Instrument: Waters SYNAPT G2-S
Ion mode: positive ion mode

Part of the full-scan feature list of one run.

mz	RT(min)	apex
129.015	0.44	5.0e4
182.963	0.46	3.7e5
110.009	0.46	3.6e4
185.962	0.46	1.2e4
143.082	0.55	1.1e5
132.077	0.55	3.8e4
705.184	0.55	8.5e3
225.123	0.55	7.9e3
144.102	0.57	2.8e6
381.079	0.57	9.5e4
229.119	0.57	4.5e4
365.105	0.57	4.0e4
543.131	0.57	2.2e4
203.150	0.57	2.0e4
198.087	0.57	1.4e4
189.123	0.57	1.1e4
127.050	0.59	2.1e4
140.070	0.59	1.9e4
527.157	0.59	1.1e4
170.092	0.59	8.2e3
212.103	0.61	2.4e4
168.052	0.61	2.1e4
211.069	0.61	2.1e4
173.092	0.61	1.3e4
174.087	0.61	1.1e4
189.087	0.61	1.1e4
123.055	0.61	1.0e4
130.050	0.63	1.6e4
114.055	0.63	1.1e4
116.071	0.63	9.3e3
314.123	0.63	8.6e3
215.016	0.64	6.8e4
136.062	0.64	1.5e4
407.031	0.64	1.1e4
230.990	0.64	8.8e3
165.102	0.64	8.5e3
231.098	0.66	4.0e4
333.140	0.66	2.2e4
196.060	0.66	2.0e4
167.093	0.66	1.1e4
213.087	0.66	9.9e3
361.171	0.66	8.3e3
160.133	0.68	3.1e4
469.105	0.68	3.1e4
186.087	0.68	2.0e4
543.131	0.68	1.1e4
146.092	0.69	2.5e5
217.129	0.69	1.7e5
259.129	0.69	3.6e4
217.155	0.69	2.9e4
209.055	0.69	1.8e4
213.123	0.69	1.3e4
128.082	0.69	1.0e4
200.103	0.69	9.0e3
191.045	0.69	8.7e3
321.116	0.69	8.0e3
104.071	0.69	7.6e3
121.040	0.69	7.5e3
269.124	0.69	7.5e3
158.118	0.71	1.8e6
139.050	0.71	9.0e4
204.123	0.71	7.4e4
314.123	0.71	6.1e4
150.077	0.71	4.8e4
130.086	0.71	3.2e4
262.129	0.71	1.7e4
294.145	0.71	1.6e4
188.103	0.71	1.4e4
356.134	0.71	1.4e4
121.065	0.71	1.3e4
195.113	0.71	1.3e4
138.091	0.71	1.3e4
169.036	0.71	1.3e4
245.150	0.71	1.0e4
156.065	0.71	9.1e3
258.108	0.71	8.5e3
330.118	0.71	7.8e3
166.073	0.73	1.2e5
123.055	0.73	5.7e4
283.140	0.73	2.0e4
343.161	0.73	1.7e4
301.150	0.75	5.1e4
228.098	0.75	3.3e4
133.032	0.75	2.9e4
150.058	0.75	2.2e4
190.119	0.75	1.7e4
104.053	0.75	8.3e3
330.060	0.76	4.2e4
342.154	0.76	2.1e4
215.016	0.76	1.8e4
130.050	0.76	1.4e4
182.081	0.78	1.4e4
311.037	0.78	1.1e4
212.053	0.78	1.0e4
342.118	0.78	1.0e4
327.011	0.78	9.1e3
113.023	0.78	7.6e3
202.119	0.80	9.3e4
255.134	0.80	7.1e4
294.101	0.80	1.7e4
126.091	0.80	1.7e4
340.063	0.80	1.4e4
159.077	0.80	1.2e4
276.090	0.80	1.0e4
240.095	0.80	8.0e3
126.055	0.80	7.0e3
158.092	0.81	3.6e4
152.057	0.81	1.8e4
333.137	0.81	8.4e3
158.129	0.81	7.6e3
301.150	0.84	2.5e4
456.153	0.84	2.0e4
474.163	0.84	1.5e4
166.072	0.84	1.2e4
184.108	0.84	1.0e4
230.114	0.84	8.5e3
304.151	0.84	7.2e3
170.081	0.86	2.4e4
314.123	0.86	1.2e4
142.050	0.86	1.2e4
213.123	0.86	8.9e3
399.068	0.86	7.8e3
238.094	0.88	3.2e4
136.076	0.88	2.2e4
344.134	0.88	2.1e4
182.081	0.88	1.7e4
168.102	0.88	1.6e4
384.151	0.88	1.5e4
241.155	0.88	1.3e4
165.055	0.88	1.3e4
123.044	0.88	1.2e4
147.044	0.88	9.2e3
526.126	0.88	7.1e3
235.119	0.89	2.4e4
160.108	0.89	1.9e4
200.103	0.89	1.8e4
262.038	0.89	1.4e4
289.139	0.89	9.1e3
215.102	0.89	7.6e3
231.084	0.89	7.2e3
271.140	0.91	1.1e6
204.134	0.91	6.2e4
353.134	0.91	5.5e4
229.129	0.91	2.5e4
253.130	0.91	1.7e4
166.097	0.91	1.6e4
336.108	0.91	1.1e4
177.102	0.91	7.3e3
248.149	0.96	1.1e5
289.151	0.96	1.7e4
526.126	0.96	7.6e3
291.105	0.98	1.2e4
112.051	0.98	9.0e3
283.139	0.98	7.1e3
285.102	1.00	1.3e4
122.060	1.00	1.1e4
174.124	1.01	3.1e5
365.174	1.01	2.3e4
267.134	1.03	2.5e6
268.104	1.03	1.3e5
136.062	1.03	9.7e4
172.097	1.03	7.3e3
130.086	1.03	7.2e3
326.087	1.05	3.1e4
245.161	1.07	1.5e4
136.039	1.08	3.3e5
154.050	1.08	9.9e4
330.060	1.08	3.2e4
152.057	1.08	2.6e4
297.145	1.08	1.3e4
185.092	1.11	1.5e4
196.097	1.11	1.3e4
127.039	1.11	1.1e4
153.066	1.13	4.0e5
174.124	1.15	5.2e4
343.064	1.15	1.4e4
114.066	1.15	9.6e3
271.140	1.15	8.3e3
359.037	1.15	7.3e3
276.144	1.16	6.5e4
112.076	1.18	2.1e4
239.101	1.18	2.0e4
166.050	1.18	1.9e4
184.061	1.18	1.3e4
217.118	1.18	1.1e4
157.097	1.18	8.5e3
199.108	1.18	7.1e3
226.155	1.20	1.6e4
142.086	1.20	1.1e4
257.113	1.23	1.5e4
155.082	1.25	1.8e4
218.139	1.25	1.5e4
140.082	1.25	1.4e4
132.011	1.25	1.3e4
203.082	1.25	1.3e4
215.103	1.25	9.5e3
192.033	1.25	9.2e3
128.071	1.25	8.0e3
221.092	1.25	7.1e3
173.092	1.25	7.1e3
